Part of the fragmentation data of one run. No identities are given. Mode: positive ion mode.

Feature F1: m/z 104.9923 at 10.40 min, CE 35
40.577 4 / 44.746 3 / 50.725 10 / 55.140 3 / 55.142 3 / 59.068 3 / 64.016 100 / 65.982 3 / 66.568 3

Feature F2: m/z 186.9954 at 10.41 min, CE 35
104.992 100

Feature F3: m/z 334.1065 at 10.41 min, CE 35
170.100 100

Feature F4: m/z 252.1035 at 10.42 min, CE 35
170.100 100

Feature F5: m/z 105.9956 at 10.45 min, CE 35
42.970 100 / 51.035 83 / 64.997 91 / 75.069 82

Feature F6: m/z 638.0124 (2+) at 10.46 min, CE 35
104.992 31 / 186.995 63 / 228.983 6 / 268.998 100 / 351.001 8 / 392.989 3 / 433.004 35 / 515.007 26 / 597.010 5

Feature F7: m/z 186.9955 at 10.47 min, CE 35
49.178 26 / 50.725 56 / 50.726 70 / 58.110 30 / 58.526 30 / 62.555 27 / 69.495 27 / 90.509 28 / 101.610 27 / 125.263 28 / 127.668 33 / 127.948 38 / 178.287 100

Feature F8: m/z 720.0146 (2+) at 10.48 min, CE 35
104.992 24 / 186.995 57 / 268.998 100 / 270.001 3 / 351.001 8 / 433.004 37 / 515.007 33 / 597.010 8 / 679.013 6 / 761.015 2

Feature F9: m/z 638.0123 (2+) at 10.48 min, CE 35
104.992 28 / 186.995 61 / 268.998 100 / 270.002 4 / 351.001 8 / 433.004 36 / 434.008 3 / 515.007 28 / 516.010 3 / 597.010 5

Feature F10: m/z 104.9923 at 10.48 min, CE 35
41.186 12 / 43.190 10 / 43.897 11 / 50.725 21 / 64.016 100 / 73.406 10 / 74.621 13 / 85.281 11 / 93.096 11 / 96.925 11 / 97.505 13 / 103.454 12

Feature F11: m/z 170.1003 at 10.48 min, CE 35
45.971 8 / 48.017 7 / 138.172 8 / 170.100 100

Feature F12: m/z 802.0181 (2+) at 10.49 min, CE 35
104.992 18 / 186.995 52 / 268.999 100 / 270.002 4 / 351.002 8 / 433.005 40 / 434.008 2 / 515.008 38 / 516.011 3 / 597.011 11 / 679.014 10 / 761.016 5 / 843.019 4

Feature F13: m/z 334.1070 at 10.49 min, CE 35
170.100 100

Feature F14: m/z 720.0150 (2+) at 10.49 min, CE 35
104.992 26 / 186.995 59 / 187.999 3 / 228.983 3 / 268.998 100 / 270.001 8 / 351.001 8 / 433.004 36 / 434.008 4 / 515.007 32 / 516.010 5 / 597.010 8 / 679.013 5 / 761.016 2

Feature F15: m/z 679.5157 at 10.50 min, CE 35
104.992 69 / 186.995 83 / 268.998 100 / 270.001 2 / 351.001 11 / 433.004 37 / 515.006 6

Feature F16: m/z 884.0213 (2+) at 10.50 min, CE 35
104.992 17 / 186.995 50 / 268.999 100 / 270.002 3 / 351.002 8 / 433.005 41 / 515.008 40 / 516.011 2 / 597.011 13 / 679.014 12 / 761.017 7 / 843.019 7 / 925.022 2

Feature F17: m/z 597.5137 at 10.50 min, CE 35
104.992 77 / 186.995 71 / 268.998 100 / 270.001 2 / 351.001 6 / 433.004 15

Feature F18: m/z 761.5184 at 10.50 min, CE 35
104.992 67 / 186.995 80 / 187.998 4 / 268.998 100 / 270.001 8 / 351.001 8 / 433.004 42 / 434.007 6 / 515.006 15 / 516.009 3

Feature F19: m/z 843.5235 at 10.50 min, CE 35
104.992 60 / 186.995 79 / 268.998 100 / 270.001 4 / 351.001 10 / 433.004 50 / 434.008 3 / 515.007 32 / 516.010 2 / 597.010 2

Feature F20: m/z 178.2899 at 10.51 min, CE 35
48.471 44 / 50.391 46 / 50.725 100 / 55.137 46 / 69.242 41 / 70.752 50 / 71.665 52 / 72.436 45 / 87.624 45 / 130.423 50 / 132.998 53 / 148.080 46 / 168.983 51 / 178.287 68

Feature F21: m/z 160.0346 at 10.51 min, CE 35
43.925 18 / 141.865 19 / 160.034 100

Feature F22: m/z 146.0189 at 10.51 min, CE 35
64.016 3 / 104.992 100

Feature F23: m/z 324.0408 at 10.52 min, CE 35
104.992 3 / 160.034 100

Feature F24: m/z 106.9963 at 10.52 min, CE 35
41.330 55 / 42.249 50 / 44.642 40 / 50.725 100 / 51.483 42 / 53.450 58 / 60.363 46 / 66.809 46 / 73.052 52 / 86.983 43

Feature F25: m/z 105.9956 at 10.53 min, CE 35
42.410 20 / 47.673 18 / 50.725 100 / 54.119 19 / 57.739 19 / 59.859 21 / 78.799 23 / 86.781 24 / 89.332 21

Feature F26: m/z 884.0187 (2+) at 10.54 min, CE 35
104.992 16 / 186.995 49 / 228.984 2 / 268.999 100 / 270.002 5 / 351.002 9 / 433.005 42 / 434.008 3 / 515.008 41 / 516.011 4 / 597.011 13 / 679.014 12 / 761.017 7 / 843.019 7 / 925.022 2

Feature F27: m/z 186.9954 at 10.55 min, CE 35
104.992 100

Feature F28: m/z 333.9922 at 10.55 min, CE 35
169.986 100 / 170.100 9 / 251.989 3

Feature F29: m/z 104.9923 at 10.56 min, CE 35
49.996 15 / 61.887 14 / 64.016 100 / 88.965 14

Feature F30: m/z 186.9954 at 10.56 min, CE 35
104.992 100 / 105.995 78 / 151.959 27 / 180.884 24

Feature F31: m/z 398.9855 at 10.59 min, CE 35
169.986 100 / 170.100 3 / 316.982 12

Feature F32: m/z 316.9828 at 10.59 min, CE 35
169.986 100 / 170.100 3

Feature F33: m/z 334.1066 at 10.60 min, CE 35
169.986 100 / 170.100 8 / 251.989 4

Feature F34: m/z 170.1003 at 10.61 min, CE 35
72.957 20 / 73.056 23 / 75.947 23 / 111.091 68 / 128.953 68 / 170.100 100

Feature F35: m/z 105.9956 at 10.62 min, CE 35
50.724 59 / 50.726 100 / 56.126 41 / 59.675 41 / 81.486 43 / 88.075 77 / 88.163 51 / 90.533 43 / 97.029 42 / 101.497 48

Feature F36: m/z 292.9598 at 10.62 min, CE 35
62.982 3 / 128.953 100 / 169.986 30 / 170.100 4

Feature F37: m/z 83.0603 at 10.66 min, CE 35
42.034 100

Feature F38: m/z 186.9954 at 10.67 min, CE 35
104.992 100

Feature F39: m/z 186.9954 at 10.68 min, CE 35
54.740 23 / 54.787 21 / 61.228 21 / 62.105 19 / 62.981 100 / 63.019 19 / 69.307 24 / 75.840 20 / 77.397 21 / 135.227 18 / 144.448 22 / 167.524 22 / 178.284 34

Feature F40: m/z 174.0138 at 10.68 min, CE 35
41.113 48 / 50.725 100 / 58.209 44 / 60.014 37 / 64.381 38 / 66.139 40 / 76.469 42 / 87.309 40 / 93.053 38 / 102.657 44 / 124.485 45 / 125.455 42 / 140.732 43 / 152.658 42 / 153.365 44 / 174.013 43

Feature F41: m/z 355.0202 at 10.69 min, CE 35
62.982 2 / 189.005 100 / 190.008 2 / 355.020 15

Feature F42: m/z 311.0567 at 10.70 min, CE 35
62.982 4 / 104.992 3 / 167.023 2 / 189.005 100

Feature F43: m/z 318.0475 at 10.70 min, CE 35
62.981 4 / 167.023 5 / 189.005 100

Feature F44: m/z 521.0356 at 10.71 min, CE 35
189.005 100 / 190.008 2 / 355.020 6 / 521.035 9

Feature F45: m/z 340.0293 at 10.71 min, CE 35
62.981 3 / 189.005 100 / 340.029 3

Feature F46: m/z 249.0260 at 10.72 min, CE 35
62.982 63 / 167.023 100 / 189.005 51

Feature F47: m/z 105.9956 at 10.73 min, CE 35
42.034 38 / 44.049 47 / 45.033 47 / 70.065 100 / 88.075 80

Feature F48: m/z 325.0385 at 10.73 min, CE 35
64.036 3 / 89.127 3 / 143.880 3 / 174.013 100

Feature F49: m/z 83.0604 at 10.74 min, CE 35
42.034 100

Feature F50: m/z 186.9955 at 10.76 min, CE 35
104.992 100

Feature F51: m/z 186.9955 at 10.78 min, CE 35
93.011 20 / 104.992 100 / 105.995 60 / 112.900 21

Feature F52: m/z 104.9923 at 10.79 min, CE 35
42.945 7 / 60.888 6 / 64.016 100 / 87.057 8

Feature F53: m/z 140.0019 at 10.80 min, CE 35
46.630 24 / 57.935 22 / 68.354 19 / 74.096 31 / 76.681 22 / 94.731 19 / 98.984 100 / 101.451 19

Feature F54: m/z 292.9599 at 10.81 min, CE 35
62.982 2 / 128.953 100 / 170.100 2

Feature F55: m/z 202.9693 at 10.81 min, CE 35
62.982 100 / 81.061 47 / 82.866 39 / 100.112 94 / 142.159 77

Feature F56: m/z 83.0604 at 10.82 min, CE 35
42.034 100

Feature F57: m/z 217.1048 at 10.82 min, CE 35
52.756 11 / 55.234 11 / 55.236 11 / 55.735 11 / 56.186 11 / 56.475 10 / 59.816 10 / 59.828 12 / 59.949 10 / 60.778 11 / 65.442 10 / 67.089 9 / 70.122 10 / 74.441 11 / 74.811 11 / 75.458 11 / 76.264 13 / 120.268 12 / 217.104 100

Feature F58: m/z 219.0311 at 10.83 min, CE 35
62.981 18 / 199.192 16 / 219.031 100

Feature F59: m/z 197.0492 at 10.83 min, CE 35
62.982 87 / 82.118 12 / 191.798 15 / 197.049 100

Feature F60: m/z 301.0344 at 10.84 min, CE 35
219.031 100

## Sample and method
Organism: Homo sapiens
Mass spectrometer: Thermo Orbitrap Fusion Lumos Tribrid
Treatment: untreated control
Method: HILIC positive mode
Material: CAR-T cells
Health: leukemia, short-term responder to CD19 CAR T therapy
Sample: outcome: Short term responders
Dataset: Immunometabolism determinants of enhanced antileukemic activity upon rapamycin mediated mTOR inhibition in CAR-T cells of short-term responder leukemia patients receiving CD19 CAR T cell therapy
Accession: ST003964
